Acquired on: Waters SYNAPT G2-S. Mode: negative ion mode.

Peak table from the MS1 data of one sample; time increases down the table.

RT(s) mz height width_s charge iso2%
35 322.910 3.2e2 3 - -
35 468.853 2.4e2 2 - -
35 602.823 2.3e2 2 - -
35 368.895 2.0e2 2 - -
35 521.913 1.3e2 2 - -
36 597.147 4.0e2 1 - -
36 724.865 2.1e2 2 - -
36 330.213 4.1e2 4 - -
36 273.191 2.0e2 3 - -
36 693.171 6.7e2 4 - -
36 539.003 5.0e2 2 - -
36 291.028 3.4e2 4 - -
36 553.018 3.4e2 4 - -
36 471.018 2.8e2 4 - -
38 485.033 5.6e2 4 - -
38 250.965 3.5e2 4 - -
45 428.024 7.3e2 16 - -
45 287.063 6.8e2 8 - -
45 87.008 6.0e2 14 - -
45 211.082 5.9e2 16 - -
51 257.111 6.7e2 21 - -
61 360.047 7.3e2 15 - -
61 162.839 6.9e2 6 - -
61 71.014 5.2e2 25 - -
61 447.060 3.6e2 24 - -
61 355.087 3.5e2 11 - -
61 380.087 3.3e2 15 - -
61 487.096 3.2e2 15 - -
63 376.135 7.0e2 13 - -
63 419.987 6.5e2 17 - -
63 481.988 5.8e2 11 - -
63 406.011 5.8e2 23 - -
63 337.055 2.8e2 9 - -
65 180.879 6.9e2 7 - -
65 502.058 5.4e2 11 - -
65 1025.290 5.2e2 19 - -
65 296.999 3.7e2 32 - -
65 283.019 3.4e2 13 - -
65 125.002 3.3e2 17 - -
65 345.011 3.2e2 13 - -
68 586.172 7.7e2 15 - -
68 243.966 5.6e2 17 - -
68 196.026 5.5e2 26 - -
68 348.044 5.1e2 20 - -
68 471.070 4.1e2 21 - -
68 514.079 3.8e2 13 - -
68 656.036 3.7e2 22 - -
68 138.056 3.6e2 11 - -
68 332.029 3.4e2 20 - -
68 178.920 3.4e2 15 - -
68 670.088 2.7e2 11 - -
68 620.089 1.9e2 24 - -
70 593.191 7.4e2 13 - -
70 147.030 6.4e2 13 - -
70 155.953 5.9e2 15 - -
70 562.033 4.5e2 19 - -
70 482.009 3.7e2 17 - -
70 463.974 3.5e2 30 - -
70 115.022 2.4e2 10 - -
70 313.116 2.2e2 24 - -
72 470.150 5.5e2 20 - -
72 273.001 5.4e2 22 - -
72 236.020 5.3e2 13 - -
72 159.868 5.0e2 17 - -
72 331.125 4.0e2 21 - -
72 423.988 3.6e2 11 - -
72 1151.365 2.9e2 16 - -
72 282.027 2.3e2 11 - -
74 177.052 6.5e2 11 - -
74 263.008 5.2e2 18 - -
74 275.032 4.0e2 17 - -
74 231.968 3.9e2 13 - -
74 333.054 3.1e2 19 - -
74 384.996 3.1e2 10 - -
74 486.042 2.9e2 24 - -
74 342.022 2.0e2 9 - -
76 111.009 6.5e2 24 - -
76 227.017 6.2e2 13 - -
76 541.055 5.8e2 26 - -
76 276.076 5.6e2 13 - -
76 580.043 5.6e2 19 - -
76 373.038 3.6e2 18 - -
76 426.110 3.3e2 17 - -
76 379.005 2.4e2 8 - -
78 242.100 4.4e2 15 - -
78 150.055 2.7e2 26 - -
78 596.019 2.6e2 17 - -
81 163.040 7.2e2 20 - -
81 430.060 6.2e2 15 - -
81 576.100 5.6e2 18 - -
81 266.028 4.6e2 15 - -
81 247.993 4.6e2 17 - -
81 367.105 4.2e2 19 - -
81 598.085 3.1e2 19 - -
81 119.051 3.1e2 21 - -
81 592.071 2.9e2 13 - -
81 270.986 2.2e2 11 - -
83 244.130 7.3e2 18 - -
83 281.111 6.9e2 15 - -
83 309.045 5.8e2 9 - -
